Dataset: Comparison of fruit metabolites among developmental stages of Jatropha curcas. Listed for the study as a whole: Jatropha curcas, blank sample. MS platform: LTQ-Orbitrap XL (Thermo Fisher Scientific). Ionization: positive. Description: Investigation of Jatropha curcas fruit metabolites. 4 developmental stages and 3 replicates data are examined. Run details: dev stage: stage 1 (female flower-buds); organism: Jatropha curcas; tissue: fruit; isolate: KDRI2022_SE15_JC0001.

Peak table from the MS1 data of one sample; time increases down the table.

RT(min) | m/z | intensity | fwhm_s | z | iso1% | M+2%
20.23 | 536.227 | 3.7e5 | 11 | 1 | 27 | -
20.23 | 1310.159 | 1.4e5 | 11 | 1 | 57 | 19
20.23 | 558.254 | 1.3e5 | 9 | - | - | -
20.23 | 1123.111 | 8.9e4 | 13 | 1 | 44 | -
20.23 | 1293.132 | 5.9e4 | 9 | 1 | 58 | -
20.26 | 546.053 | 7.0e4 | 11 | 2 | 46 | -
20.29 | 476.306 | 1.1e5 | 9 | - | - | -
20.29 | 633.072 | 7.3e4 | 15 | 1 | 36 | -
20.29 | 453.269 | 6.9e4 | 11 | - | - | -
20.32 | 302.207 | 1.5e5 | 7 | - | - | -
20.32 | 633.142 | 1.0e5 | 9 | - | - | -
20.32 | 969.084 | 9.4e4 | 15 | 1 | 49 | -
20.32 | 635.118 | 6.3e4 | 9 | - | - | -
20.38 | 434.202 | 1.8e5 | 9 | - | - | -
20.38 | 579.149 | 1.7e5 | 9 | 1 | 27 | -
20.38 | 834.099 | 1.2e5 | 18 | 1 | 37 | -
20.38 | 737.171 | 9.9e4 | 9 | 1 | 34 | -
20.41 | 537.230 | 8.9e4 | 9 | - | - | -
20.41 | 997.079 | 8.0e4 | 11 | 1 | 46 | -
20.41 | 619.129 | 6.4e4 | 9 | 1 | 22 | -
20.44 | 939.074 | 3.6e5 | 11 | 1 | 43 | 10
20.44 | 975.095 | 2.0e5 | 11 | 1 | 39 | -
20.44 | 1127.106 | 1.5e5 | 12 | 1 | 56 | 14
20.44 | 644.312 | 1.3e5 | 9 | 1 | 25 | -
20.44 | 429.212 | 7.1e4 | 9 | - | - | -
20.44 | 1149.088 | 6.4e4 | 9 | 1 | 37 | -
20.44 | 624.056 | 6.4e4 | 9 | 2 | 46 | -
20.44 | 603.543 | 5.8e4 | 9 | - | - | -
20.50 | 641.171 | 5.2e5 | 7 | 1 | 30 | -
20.50 | 389.217 | 4.5e5 | 8 | 1 | 20 | -
20.50 | 209.154 | 1.3e5 | 10 | - | - | -
20.50 | 217.073 | 1.1e5 | 8 | - | - | -
20.50 | 558.255 | 8.7e4 | 10 | - | - | -
20.50 | 479.118 | 7.4e4 | 7 | - | - | -
20.53 | 263.149 | 2.3e5 | 8 | 1 | 15 | -
20.53 | 295.102 | 2.1e5 | 10 | - | - | -
20.53 | 419.149 | 1.6e5 | 8 | 1 | 12 | -
20.53 | 257.138 | 1.3e5 | 8 | 1 | 11 | -
20.53 | 449.076 | 1.3e5 | 13 | 1 | 23 | -
20.53 | 417.173 | 1.1e5 | 10 | 1 | 21 | -
